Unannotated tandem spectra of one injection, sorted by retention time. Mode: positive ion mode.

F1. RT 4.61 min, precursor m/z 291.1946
99.0449 21.51
102.8499 7.17
103.0560 12.74
109.1031 23.11
113.9549 26.29
121.0632 28.30
161.0957 10.75
174.0945 34.67
177.1221 20.32
183.0958 11.55
189.1316 17.13
195.0515 16.74
211.2137 18.32
217.1461 20.72
231.1760 30.27
232.1381 20.32
233.1425 19.92
244.1423 17.93
247.1595 13.94
273.1464 22.71
273.1871 100.00
274.1836 21.51
285.1339 30.69
291.1989 64.55

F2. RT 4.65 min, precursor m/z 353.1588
125.0857 16.06
149.0558 15.45
155.0968 16.06
156.0748 23.03
167.0977 20.00
173.1238 16.66
183.1156 21.52
185.1277 15.45
187.1153 16.66
189.1066 16.37
205.1276 14.25
218.1741 20.00
219.0807 15.15
219.1766 16.37
227.1154 15.15
237.1885 15.76
255.1682 15.15
263.1710 24.85
263.1972 16.37
264.1758 18.48
274.1771 13.64
294.2131 14.55
313.2060 17.27
335.1907 15.15
335.2350 13.64
351.2192 44.24
351.2661 20.61
353.1580 100.00

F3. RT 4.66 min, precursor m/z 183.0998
97.9704 25.73
115.9793 11.77
123.0747 19.48
137.1011 31.98
137.1383 27.56
141.9539 27.20
144.9694 20.21
159.9664 38.60
161.0974 23.54
162.1011 21.33
183.1004 100.00

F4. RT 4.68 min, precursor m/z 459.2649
91.0539 19.65
147.1136 30.76
148.1002 21.08
163.1154 24.78
165.0937 16.24
165.1348 33.91
165.1675 15.38
183.1008 15.67
191.1047 19.37
199.1098 16.24
205.1001 16.53
207.1402 18.24
227.1295 36.18
235.1327 17.66
239.1287 16.24
245.1494 27.64
253.1515 37.60
259.0812 28.78
261.1329 17.09
271.1601 33.06
375.2064 16.24
381.2249 17.94
385.2271 17.09
428.2881 16.24
441.2351 17.09
441.2745 27.34
442.2637 23.93
459.2716 100.00

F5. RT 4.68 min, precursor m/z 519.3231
155.1013 9.10
177.0502 7.62
192.1080 7.75
215.1399 6.52
219.1310 6.52
247.9424 7.38
293.2024 8.61
303.0797 6.76
304.1614 9.96
307.1726 7.87
309.1499 8.86
311.2028 10.46
315.2163 7.62
325.2916 8.98
343.2253 7.38
359.2307 7.01
375.1909 7.62
387.2112 8.36
401.2354 6.76
403.1858 8.73
403.2631 8.36
409.2694 8.24
437.2633 7.01
449.2072 7.14
507.4907 14.51
507.5210 7.75
517.3092 43.92
519.3297 100.00

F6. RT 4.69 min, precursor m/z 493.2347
151.1091 1.19
153.0837 2.40
177.1683 1.26
179.0697 1.36
189.1123 1.34
211.0928 2.54
211.1341 1.23
212.0970 1.39
231.1262 1.46
243.1609 1.33
245.1407 2.32
249.1091 9.06
250.1142 1.88
261.1404 1.44
264.2647 1.23
273.1876 1.16
290.1410 1.49
293.2100 1.59
305.1284 6.59
307.1417 1.73
319.1593 1.16
409.1695 1.24
459.2613 1.18
475.2594 3.08
476.3050 1.29
477.3163 1.60
491.2863 5.86
493.2353 100.00

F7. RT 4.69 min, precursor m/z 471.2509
107.0880 9.99
130.1018 5.74
138.1450 9.50
164.1162 12.16
171.1014 8.11
177.0487 6.13
181.1227 11.97
187.0772 5.83
189.1174 15.53
191.1493 7.12
192.0810 5.74
197.1009 6.92
227.1273 100.00
228.1354 11.57
233.1500 5.94
239.1397 5.94
245.1390 76.46
246.1495 11.18
248.0387 6.33
283.1552 24.04
369.2442 8.01
393.2563 6.73
423.2151 5.83
453.2472 38.09
453.2860 15.43
454.2578 13.06
455.2542 6.23
455.3006 6.03

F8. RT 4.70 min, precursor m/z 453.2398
97.0637 9.12
109.0593 7.79
127.1139 5.13
133.0631 6.56
133.0970 5.22
153.0878 5.13
163.0944 6.65
165.0891 8.17
191.1027 6.84
191.1408 5.51
193.1169 8.17
209.1171 10.06
217.1866 6.74
227.1267 20.61
244.1182 5.70
245.1359 5.41
252.0941 9.21
265.1449 6.36
315.0807 5.79
334.2061 5.41
371.2605 6.36
417.2499 6.36
433.2474 7.88
433.2821 6.08
450.2932 5.32
451.1923 14.25
451.2597 29.54
453.2422 100.00

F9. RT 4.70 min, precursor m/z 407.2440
101.0598 9.23
103.0362 13.15
105.0677 9.06
112.0847 13.50
119.0827 17.76
125.0928 11.72
129.0826 16.87
139.0497 20.61
155.1062 9.77
159.1183 9.95
167.0930 12.43
179.0332 9.41
181.0650 15.45
189.0992 10.66
211.1635 11.36
233.0718 11.72
249.1485 9.59
291.1429 8.88
320.1938 9.06
344.1878 12.96
353.2674 14.03
357.1386 9.59
361.2082 13.15
373.2610 9.06
374.2170 9.23
385.1431 9.77
405.2552 27.17
407.2473 100.00

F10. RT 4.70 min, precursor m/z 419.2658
109.0676 14.18
114.0648 11.74
135.1152 8.76
138.1352 12.61
142.1225 9.81
165.0537 17.34
182.0955 9.81
184.0841 10.33
189.1407 10.86
192.0841 11.21
227.1254 11.39
229.1366 12.96
235.1996 15.24
238.1485 11.74
241.0797 8.76
251.0979 8.93
263.0929 12.08
263.1801 12.43
303.2150 13.14
336.7908 10.16
339.0985 12.78
373.2236 9.98
385.2205 10.16
400.2420 8.93
401.1475 11.56
401.2606 10.33
417.2302 24.35
419.2717 100.00

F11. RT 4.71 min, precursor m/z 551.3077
119.0812 16.63
125.0575 17.33
127.1103 20.61
137.0579 16.63
137.1345 17.80
143.1005 19.68
147.1187 16.63
165.0818 18.26
170.1264 15.69
177.0549 18.97
201.0981 17.80
204.0708 16.86
251.1219 41.21
252.1268 18.03
265.1400 17.80
267.1496 17.33
281.1073 15.93
297.1317 16.39
333.1549 15.22
335.1826 47.53
366.1458 15.93
391.2169 16.39
410.2200 15.69
516.2327 15.22
548.2881 15.22
549.2924 100.00
549.3828 24.35
551.3124 91.11

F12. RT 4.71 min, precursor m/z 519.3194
83.0895 7.42
118.0461 6.41
124.0457 9.11
143.0893 6.07
173.0897 6.30
175.1077 7.09
177.1613 7.54
189.1314 6.52
190.0567 6.63
197.1088 10.35
208.9848 7.31
263.1618 7.99
282.1479 6.63
293.1000 5.96
295.2350 10.80
319.1832 6.63
345.1993 6.07
357.1800 5.96
363.1454 5.96
372.1979 6.52
476.2635 6.63
481.1650 7.20
499.3184 7.09
503.3205 6.30
516.3465 6.63
516.4087 7.65
517.3112 51.95
519.3210 100.00

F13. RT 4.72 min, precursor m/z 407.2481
93.0640 83.69
95.0534 58.66
95.0819 65.37
101.0427 57.69
153.0904 94.25
179.0995 81.75
182.0699 54.81
183.1019 92.31
191.0250 53.84
204.0974 72.13
205.0905 53.84
205.9830 68.28
225.1068 53.84
234.1337 65.37
266.0771 64.44
269.0787 54.81
270.1978 63.47
273.1098 57.69
281.0948 75.00
305.1833 54.81
305.2381 58.66
329.1390 61.53
351.1619 57.69
356.1146 62.50
373.1989 59.63
389.2437 92.31
398.1901 55.78
405.2357 100.00

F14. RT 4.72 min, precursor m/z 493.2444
85.0657 29.32
87.0405 28.56
95.0825 25.93
133.0963 34.96
139.1108 22.56
167.0819 27.08
185.1392 28.20
189.1292 20.30
192.1305 21.42
199.1301 22.56
204.1303 19.54
253.1529 25.20
277.1540 21.06
301.1391 21.80
311.2023 24.82
311.2306 28.96
316.1714 23.30
319.1879 31.20
338.1862 32.71
363.2268 22.94
373.2202 21.80
377.1710 19.54
377.2311 23.30
391.2149 34.59
412.2089 24.06
459.2748 26.32
491.2927 100.00
493.2430 75.20

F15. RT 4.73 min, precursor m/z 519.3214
121.1051 10.14
127.0694 8.78
173.1047 7.54
189.1100 8.28
226.0422 8.78
227.1890 7.91
231.1448 8.90
233.0798 7.67
239.0881 8.65
239.1247 9.89
253.1286 7.29
271.1449 7.42
291.1967 13.60
294.0834 9.15
300.1862 7.91
341.2253 12.12
355.2197 9.77
375.2393 10.63
393.1727 9.02
401.2149 12.24
434.2181 7.29
490.1862 7.29
501.2870 14.83
502.3143 9.15
507.5020 7.42
517.2729 30.15
517.3099 47.46
519.3173 100.00

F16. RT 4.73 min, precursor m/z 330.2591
107.0479 20.32
109.1037 28.30
125.0765 19.92
139.0666 22.31
143.1027 35.06
149.0596 50.20
158.0162 27.88
162.1375 21.51
171.1093 25.49
173.1243 29.49
177.1646 24.71
189.1110 100.00
190.1138 39.84
195.1259 20.32
197.0124 22.71
231.2130 40.65
247.1769 26.29
251.1600 20.72
253.0735 29.08
253.2057 23.90
255.1559 22.31
277.2054 22.71
285.0707 24.71
293.2097 34.25
294.2049 24.30
295.2273 31.47
313.2037 53.81
330.2588 56.59

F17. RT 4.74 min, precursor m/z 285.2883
103.1100 1.50
106.0521 1.07
109.0592 0.85
119.0773 1.66
142.1163 1.14
146.9776 1.03
149.1093 1.25
155.1063 1.34
165.1782 1.77
166.1722 1.39
171.0351 0.92
183.1590 1.30
183.1804 1.05
237.1835 1.30
239.0666 0.92
239.0981 1.66
240.2336 73.24
241.2347 12.99
241.7771 0.81
242.2460 1.66
245.9238 1.19
249.1958 2.11
267.1517 1.72
268.1578 1.66
268.1920 0.99
271.1651 1.70
283.1124 1.32
285.2921 100.00

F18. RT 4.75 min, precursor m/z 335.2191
93.0617 3.64
155.0948 4.09
158.0483 6.58
165.0797 8.45
169.0652 4.80
172.0929 6.67
175.1469 3.82
183.0989 5.33
190.0888 3.20
193.1250 4.35
215.1496 3.02
217.1261 4.44
245.0596 4.44
245.0907 4.89
263.0805 5.60
265.0171 3.47
265.2097 4.18
269.1837 4.44
292.2174 4.71
295.1318 8.98
295.1618 6.05
301.0789 8.71
303.1479 3.82
317.2099 3.64
333.1583 4.09
333.2021 10.58
333.2531 4.44
335.2147 100.00

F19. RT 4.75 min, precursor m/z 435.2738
95.0486 8.37
109.1078 7.85
125.0976 12.23
151.1200 8.62
171.0831 9.27
184.0652 11.97
187.0977 8.24
189.1173 9.14
193.1397 7.72
233.1590 7.59
234.0835 8.24
246.1425 17.76
259.1699 7.59
294.2339 8.62
300.1482 7.72
304.1888 8.11
317.1213 8.75
335.1689 7.85
337.1954 8.50
349.2042 7.59
375.2676 8.75
417.3057 7.98
433.1941 13.00
433.2401 26.00
433.2583 23.68
433.2986 8.88
433.3974 9.39
435.2791 100.00

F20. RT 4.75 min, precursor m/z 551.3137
95.0507 20.62
123.0443 20.62
186.0661 21.17
199.1376 27.29
209.1493 19.23
234.1263 23.40
235.2083 23.95
249.1137 26.73
261.0981 30.64
272.1538 20.06
273.1800 21.45
275.1272 19.78
291.1494 20.62
307.1510 19.23
313.1658 40.94
334.1840 19.49
335.1768 43.46
336.1892 26.17
365.2348 20.62
377.2083 21.45
410.2283 21.73
449.2188 22.56
535.3229 23.12
548.3656 35.94
549.2726 100.00
549.3287 92.77
549.3939 27.29
551.3140 98.58

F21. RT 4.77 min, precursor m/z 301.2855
111.0379 13.06
132.0994 17.35
188.1493 10.33
191.1352 8.18
203.1235 8.58
215.1108 7.60
221.0290 8.77
227.0860 11.30
234.0692 7.60
235.1270 2.92
240.2051 32.15
240.2288 100.00
241.2416 33.91
249.0712 7.02
253.2101 9.94
254.2417 6.82
260.0277 6.82
265.1762 12.08
265.2133 11.69
266.2505 11.89
267.1530 5.07
267.1962 8.77
285.1904 9.75
295.8784 8.58
299.1628 12.48
301.2886 78.56

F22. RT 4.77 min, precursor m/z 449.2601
107.0858 16.31
122.0254 17.65
131.0775 20.06
133.0746 15.50
139.0496 17.38
171.1138 18.44
177.0537 17.92
187.1485 15.25
190.0786 17.92
196.0955 19.79
197.1377 22.46
202.0938 19.25
207.1132 17.92
209.1041 15.25
215.1411 17.38
233.0867 23.54
233.1115 15.77
235.0755 15.25
237.1616 16.31
247.0951 17.11
275.2199 21.92
359.2244 17.38
373.1940 16.85
413.2698 19.79
431.3251 17.38
433.2563 29.96
447.2368 29.15
449.2633 100.00

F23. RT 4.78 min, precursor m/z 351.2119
105.0505 37.71
159.1225 42.61
165.0593 44.25
166.1189 45.07
173.0933 30.32
177.1414 40.97
179.0524 40.97
179.1301 52.46
183.0884 53.28
196.0893 46.72
209.1140 56.53
217.1968 64.74
251.1228 45.89
255.0227 34.42
255.1788 39.33
293.1798 30.32
296.1107 36.88
299.2444 50.82
311.1280 50.82
314.2162 40.15
317.1987 39.33
327.1687 53.28
331.0653 33.60
331.2380 44.25
333.1794 43.43
334.1974 41.79
335.2540 35.24
349.2008 100.00

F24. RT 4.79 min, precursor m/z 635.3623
156.0671 25.68
172.1202 24.30
179.1520 23.27
203.1399 50.34
227.1272 29.86
239.1431 23.61
245.1930 23.96
278.1828 22.57
279.1794 23.27
289.1352 21.18
306.1301 23.96
334.1669 19.79
339.2152 22.22
349.1950 21.53
351.1719 21.88
357.1106 23.27
361.2020 22.91
365.1989 25.00
391.1985 23.96
419.2452 21.88
459.2469 26.05
517.2849 23.27
576.2991 21.88
583.3921 24.30
615.3452 21.88
632.3840 22.57
633.3337 54.49
635.3655 100.00

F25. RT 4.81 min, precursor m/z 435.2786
109.1029 4.94
110.0665 7.94
139.0492 7.54
181.0476 5.27
181.0898 4.70
189.1223 4.78
191.1060 6.73
193.0884 4.62
196.1026 4.38
217.0035 5.18
228.1299 5.83
251.2251 4.70
268.1758 4.86
268.2668 4.70
269.1439 4.54
273.1480 4.62
321.1755 8.26
330.2073 5.91
337.1819 4.46
377.2083 5.18
399.2718 6.65
401.2505 5.27
415.2620 5.83
417.2543 6.40
418.2500 5.27
423.1555 4.46
433.2590 41.97
435.2753 100.00

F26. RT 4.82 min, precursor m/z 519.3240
93.0309 6.26
139.1017 6.99
141.1265 6.45
143.1041 5.72
159.0746 6.99
176.0909 6.81
177.1312 6.99
251.1253 7.62
257.1387 5.90
289.2299 8.35
317.2095 7.35
319.1461 9.08
333.2022 8.62
336.2121 5.90
348.2230 6.90
361.2057 5.99
377.2188 6.71
419.2266 5.81
445.1818 7.17
458.2724 7.62
461.3248 6.81
466.0930 6.26
471.3506 6.99
503.3327 5.90
516.2999 5.99
517.2630 16.43
517.3065 29.39
519.3205 100.00

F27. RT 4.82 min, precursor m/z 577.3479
125.0917 22.28
165.0832 16.58
168.0762 16.83
177.0512 17.10
179.1434 19.43
185.0874 23.57
192.1401 18.65
205.0851 19.69
251.1728 18.65
275.1251 18.91
291.1887 31.86
293.1258 22.53
333.2025 23.32
338.0967 17.61
361.1947 22.53
364.2023 23.06
417.2683 17.87
433.2682 17.61
437.2623 23.57
463.2627 20.47
478.2404 18.65
559.2222 19.69
559.3168 20.98
560.3608 18.65
574.2974 17.61
574.3254 21.24
575.3046 100.00
575.3423 53.61

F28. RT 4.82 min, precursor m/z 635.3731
97.0685 22.55
99.0435 20.98
183.0956 28.34
189.1222 15.41
223.2057 16.30
229.1429 20.98
275.1574 20.98
316.2872 20.76
319.1969 14.51
331.1844 15.62
335.1730 20.53
353.1860 16.30
404.2181 15.17
407.2268 15.17
426.2377 17.86
433.2593 14.51
437.2298 18.30
457.7093 19.42
476.2845 14.51
477.2594 16.52
505.2903 23.22
519.3130 14.95
617.3617 19.64
618.3388 16.52
632.3400 16.52
633.3134 22.77
633.3481 40.41
635.3655 100.00

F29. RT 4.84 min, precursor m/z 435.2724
93.0689 4.36
105.0336 4.14
117.0761 5.64
119.0838 4.21
141.0831 4.44
150.0497 4.06
171.1039 4.06
183.1016 4.21
201.0473 6.92
207.0999 5.57
231.1385 4.97
245.1121 4.21
249.1794 4.14
261.1048 9.41
275.1973 4.51
278.1371 4.82
279.1365 4.29
284.2108 4.06
292.1492 4.59
293.1722 5.72
325.1845 4.14
416.2862 7.60
417.2649 7.07
417.3006 4.89
421.2714 3.99
433.2074 11.06
433.2515 14.82
435.2691 100.00

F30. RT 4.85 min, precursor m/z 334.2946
109.0637 21.47
109.1023 13.58
124.1114 13.05
131.0911 17.93
155.1063 13.05
161.0771 25.28
163.0071 23.65
165.1018 25.81
167.1100 14.14
173.1111 13.58
181.0807 20.39
181.1220 21.74
185.1109 17.93
217.1560 24.46
234.1550 13.58
235.0862 10.87
235.1453 12.23
243.0430 12.23
257.2026 13.58
271.0968 15.76
279.2269 25.81
280.2067 19.02
280.2270 15.76
289.1635 11.95
292.0756 11.69
301.1662 15.21
316.2867 39.41
334.2985 100.00

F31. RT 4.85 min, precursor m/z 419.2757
125.0992 14.73
129.0437 13.62
139.0443 15.18
149.0930 18.08
155.0656 13.62
155.1110 18.30
171.1049 12.50
177.0611 12.95
181.0531 15.41
184.1036 13.39
190.1181 16.30
201.1633 12.73
207.0973 25.46
207.1441 14.51
214.1225 12.73
229.1252 20.32
231.1391 12.28
245.1367 27.90
249.1425 12.28
262.2089 12.95
336.2458 16.97
375.2653 13.39
385.2083 12.28
399.2193 13.18
399.2651 32.37
417.2303 32.16
417.2459 36.84
419.2709 100.00

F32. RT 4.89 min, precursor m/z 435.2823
93.0679 5.81
114.0561 8.59
139.0524 11.71
151.1452 4.80
157.0847 5.56
164.1067 7.07
220.9225 7.67
238.0597 5.31
249.1849 5.14
259.1556 5.39
259.1772 5.39
261.2201 9.44
263.0790 4.89
264.1205 5.39
266.1638 5.47
285.1089 4.80
297.1166 8.76
311.0798 4.89
317.2356 5.56
337.1937 5.05
352.1882 5.31
400.2644 10.53
403.1066 14.49
414.0707 5.98
418.2686 4.97
433.1512 17.69
433.2574 36.99
435.2863 100.00

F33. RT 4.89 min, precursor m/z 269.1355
121.0670 17.24
127.1483 15.26
139.1111 20.06
149.1318 12.99
197.1312 17.52
205.1228 22.60
209.1939 12.43
211.2000 14.97
225.0804 8.76
229.2171 19.21
236.2165 18.08
237.2178 10.45
250.1911 16.10
252.2390 10.45
269.1335 100.00

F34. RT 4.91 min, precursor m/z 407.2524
107.0826 9.66
110.0715 8.26
121.0382 12.45
123.0814 10.55
129.0539 6.48
139.0491 12.83
165.1246 6.35
173.1358 8.13
175.0729 10.04
187.1395 9.15
195.0980 6.61
209.0847 8.26
210.0947 7.12
221.0807 9.66
232.1369 5.59
237.1029 6.35
301.1051 6.48
308.1552 8.13
319.1024 6.35
347.2178 12.45
351.1995 6.61
361.3017 8.01
365.1358 6.35
388.2849 6.23
389.2355 24.27
390.2515 10.68
405.2480 22.24
407.2520 100.00

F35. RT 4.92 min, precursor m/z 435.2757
97.0629 12.33
111.1153 16.45
153.0939 13.85
161.0961 16.88
177.1536 12.33
191.1036 15.14
198.9930 15.14
200.1202 12.55
203.1865 13.85
227.1198 12.55
233.1470 34.19
239.1342 14.71
251.1225 23.58
252.1278 12.33
252.1553 13.85
262.1242 21.63
263.1302 12.33
265.1344 14.07
270.2251 16.88
275.1565 14.50
284.1833 12.55
305.1304 14.71
309.1624 15.37
345.2394 12.55
400.2501 15.80
417.2586 16.66
433.2192 12.33
433.2607 100.00

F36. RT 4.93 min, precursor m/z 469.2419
91.0544 3.34
99.0428 3.45
123.0454 3.29
125.0950 6.13
143.1019 4.40
157.1044 3.62
179.1418 4.85
193.1188 6.35
199.1514 3.51
201.1509 4.51
203.1067 4.40
225.1104 4.51
253.1460 5.57
267.1173 4.07
275.2007 6.07
281.1362 6.96
283.1564 3.45
295.1838 5.80
296.1628 5.46
332.0210 3.29
353.2014 3.23
373.2502 3.23
433.2442 3.18
451.3216 3.56
466.2887 3.45
467.2496 13.60
467.3029 6.41
469.2417 100.00

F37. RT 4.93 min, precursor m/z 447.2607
125.0936 53.47
153.0920 32.18
158.0869 21.70
161.0921 23.25
163.1120 23.65
181.1545 24.04
185.1180 22.09
189.1059 24.04
227.1205 38.38
228.1284 28.69
229.1646 27.51
229.1948 21.70
231.1234 22.86
245.1412 45.73
247.1508 29.83
252.1711 22.49
259.1583 100.00
263.1711 24.41
288.1971 24.41
303.2305 27.12
307.1462 38.38
325.1714 24.04
339.1400 22.09
413.2465 34.50
429.2426 64.36
430.2614 28.30
431.3112 22.09
445.3103 22.09

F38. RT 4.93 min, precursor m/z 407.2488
97.0627 24.34
113.0949 17.60
185.0933 21.35
197.1148 16.86
209.1551 19.10
227.1172 25.46
227.1622 16.86
233.1114 16.10
237.1641 19.85
246.1494 24.34
249.1159 23.22
261.1517 18.73
279.1204 22.47
283.1202 21.73
290.1741 16.48
301.2184 22.85
309.2112 18.73
333.1693 22.47
339.1030 16.86
341.2126 21.73
345.2376 16.86
371.1188 27.34
371.2256 16.48
389.1326 19.85
391.2022 17.98
392.2428 25.10
405.2310 36.69
407.2440 100.00

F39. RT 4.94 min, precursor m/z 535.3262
95.0854 13.27
180.1073 12.15
183.1045 12.52
184.0749 24.30
184.1081 11.96
217.0877 12.15
219.1073 12.34
225.0560 13.83
228.1399 14.21
231.1501 15.89
236.1271 12.71
249.1466 15.52
261.1577 17.20
275.2097 12.71
291.1642 30.83
293.1346 13.09
294.1743 17.76
317.1273 11.96
333.1674 12.90
344.1979 11.96
388.3063 12.52
393.2281 20.56
463.2851 14.01
517.3229 17.38
533.2333 20.75
533.3052 88.23
533.3906 12.90
535.3292 100.00

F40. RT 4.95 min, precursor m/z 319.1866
93.0690 45.96
109.1062 17.13
125.0971 100.00
151.0850 76.59
160.0350 30.65
161.0954 63.99
161.1275 55.00
165.1311 56.78
187.0705 33.34
201.0575 34.25
215.1438 50.48
217.1180 50.48
234.1377 31.54
245.0765 40.55
253.1606 49.57
263.0707 34.25
274.1760 29.74
277.1417 35.14
293.2066 31.54
299.1895 76.59
302.1771 30.65
317.0750 49.57
317.1693 52.26
317.2325 44.16

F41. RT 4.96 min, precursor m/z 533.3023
99.0418 19.65
131.0524 11.18
194.0891 11.18
201.0872 12.94
201.1693 12.94
202.1335 11.34
223.1284 13.26
236.1292 13.10
237.1499 11.02
239.1760 12.78
257.1482 11.18
277.1343 27.95
277.1750 25.71
278.1491 19.01
280.1392 14.54
305.1218 11.50
319.1184 11.34
319.1561 12.30
319.1848 13.26
394.2256 11.98
417.2248 11.66
497.3278 11.50
516.3156 15.65
517.3304 11.50
530.3592 14.70
531.2960 28.76
531.3632 38.65
533.3036 100.00

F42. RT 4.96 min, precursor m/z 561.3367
120.0760 15.41
159.1186 14.55
163.1115 15.41
189.1125 21.92
213.1076 20.03
232.1245 15.93
245.1384 15.06
247.1751 14.89
263.1623 13.87
285.1588 16.61
319.1858 15.76
322.2083 19.01
334.1717 19.18
348.2288 13.87
355.2152 16.96
373.2260 23.29
383.2041 16.61
387.2356 13.87
401.2216 34.25
402.2420 14.38
429.2238 15.41
445.2658 13.18
528.3544 14.72
543.3209 21.92
559.2224 15.23
559.2595 19.86
559.3293 53.08
561.3428 100.00

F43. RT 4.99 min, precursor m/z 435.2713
97.0638 3.40
98.9851 4.29
139.0486 6.98
165.9896 3.28
190.1323 3.04
192.1047 3.88
197.9772 3.16
211.9354 4.06
217.0800 3.70
217.1647 3.70
227.0656 4.29
244.1383 4.29
247.1314 3.28
249.1046 4.11
249.1826 3.52
261.2237 3.28
283.2012 3.28
285.1227 4.11
287.1673 3.58
295.2048 2.92
306.2006 5.01
349.2005 5.37
355.1592 3.52
385.2286 3.28
417.2592 6.08
418.2347 3.40
433.2585 15.86
435.2719 100.00

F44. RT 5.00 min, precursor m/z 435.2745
87.0488 6.88
101.0635 6.88
109.1055 6.62
123.0376 7.93
139.1097 8.86
149.0505 7.28
156.0921 9.12
181.0838 7.93
181.1306 8.73
193.1216 7.14
195.1070 7.81
205.1293 8.47
221.1173 10.98
248.0956 8.60
253.1103 10.19
265.1306 7.54
267.1292 9.39
275.2023 7.41
301.1157 7.28
309.1680 7.81
320.1909 13.76
334.2131 9.26
377.1458 8.60
378.2538 7.81
415.2809 8.60
417.2630 11.77
433.2549 53.96
435.2737 100.00

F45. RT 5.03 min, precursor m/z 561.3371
135.0881 10.97
153.0902 9.60
189.0912 10.97
193.1639 8.50
213.1202 8.09
223.1059 9.88
227.1625 16.74
231.1196 10.29
265.1541 9.74
265.9359 10.15
277.1736 11.38
297.2154 8.50
345.2112 8.78
349.1927 9.33
363.2238 8.09
387.7267 8.64
424.4825 8.92
442.2569 14.95
447.2556 9.47
447.2977 10.15
469.2874 9.47
480.4973 13.72
503.3041 12.48
507.3123 9.60
521.2895 12.62
559.2919 17.70
559.3253 20.58
561.3394 100.00

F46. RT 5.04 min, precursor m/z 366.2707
83.0461 1.11
99.0801 1.08
110.0711 21.55
138.0689 1.68
156.0769 21.96
165.1298 2.01
170.0827 1.35
179.1177 1.27
210.1142 2.43
212.1214 1.28
237.1023 1.21
259.0936 1.52
269.1783 1.07
280.1965 1.68
287.2146 1.11
293.1946 1.96
309.1773 1.08
320.2197 1.10
320.2677 1.93
331.2004 1.10
332.2578 1.16
347.2424 1.07
348.2545 32.59
349.2623 9.06
350.2755 1.41
364.2092 1.27
364.2534 1.38
366.2717 100.00

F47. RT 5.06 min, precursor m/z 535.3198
99.0412 14.88
123.0799 14.65
137.0956 15.11
139.1058 14.88
173.0488 19.07
184.0773 21.40
207.0993 17.21
225.1124 18.84
235.1237 15.34
249.1295 16.75
277.1390 22.09
308.0292 14.88
308.1854 16.98
310.1545 17.68
327.2060 14.88
335.1900 16.05
349.1887 22.79
375.2140 15.81
399.2491 16.05
421.1928 16.75
433.2781 16.05
517.3274 18.60
520.3627 16.28
532.2766 23.25
532.3585 17.91
533.3066 100.00
533.3750 35.57
535.3218 99.51

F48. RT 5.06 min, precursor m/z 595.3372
85.0686 19.95
109.1067 27.93
165.0595 21.66
175.1119 35.03
177.1271 27.08
181.0477 19.09
187.0929 20.23
207.1046 21.94
245.1366 35.33
250.1536 39.31
251.1723 19.09
275.1662 19.95
289.1836 19.95
305.0934 23.07
312.1420 21.36
317.1089 24.50
331.2050 21.36
351.2192 33.06
361.1906 20.51
369.1962 20.80
379.2122 24.78
385.1953 20.51
521.2952 57.28
522.2966 25.63
592.3444 21.08
592.4031 21.08
593.3359 100.00
595.3450 88.33

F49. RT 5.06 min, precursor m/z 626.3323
101.0620 34.69
128.1045 43.37
135.0788 36.23
151.0365 72.94
199.0915 33.66
214.1192 33.15
227.1332 39.27
230.2469 33.66
274.9515 38.25
301.1666 32.13
303.0790 38.76
332.9569 47.44
341.1317 36.74
351.1279 36.23
363.2136 47.95
369.2438 56.63
387.1745 35.20
407.2247 35.71
439.1483 35.20
513.2820 37.25
591.3841 34.18
608.3679 36.23
623.0357 100.00
623.3714 44.88
623.4229 48.98
624.0387 63.23
624.3276 63.77
626.3310 74.98

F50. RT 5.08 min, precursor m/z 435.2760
121.0373 28.99
163.0272 26.51
175.1124 21.56
177.0832 20.86
180.0189 22.62
201.1626 18.73
205.1105 23.33
209.1553 19.44
217.0835 19.44
220.1627 21.91
235.1199 26.16
251.1225 20.15
251.1982 24.74
261.1458 30.41
273.1762 20.86
277.1387 19.08
297.1338 31.10
302.2460 21.56
307.1808 24.74
311.1651 22.97
317.1712 39.95
329.1274 22.62
333.2033 22.62
371.2496 19.44
391.2020 23.33
417.2624 25.81
432.2460 21.56
433.2505 100.00

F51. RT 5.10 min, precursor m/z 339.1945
95.0872 30.14
107.0838 25.40
133.1051 26.44
160.9836 20.10
191.0201 28.56
214.1298 22.22
237.0259 29.10
237.1081 10.05
243.2048 29.10
253.1429 30.68
257.1088 30.68
275.2001 15.34
277.2099 21.16
281.0942 17.98
285.2410 33.33
289.1313 29.10
290.8650 10.05
293.2148 17.98
303.2197 9.52
305.1469 40.74
305.2122 22.22
315.2300 29.10
319.2007 19.04
321.2430 76.72
324.1739 24.86
337.0830 43.90
337.1099 100.00
337.2338 76.16

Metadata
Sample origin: Homo sapiens
Mass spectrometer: maXis
Preparation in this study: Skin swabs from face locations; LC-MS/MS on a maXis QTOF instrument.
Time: end of washout, week 4
Treatment: no cleanser (washout, water only)
Material: facial skin swab
Title: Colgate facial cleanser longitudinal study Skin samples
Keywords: Facial cleanser, skin, temporal
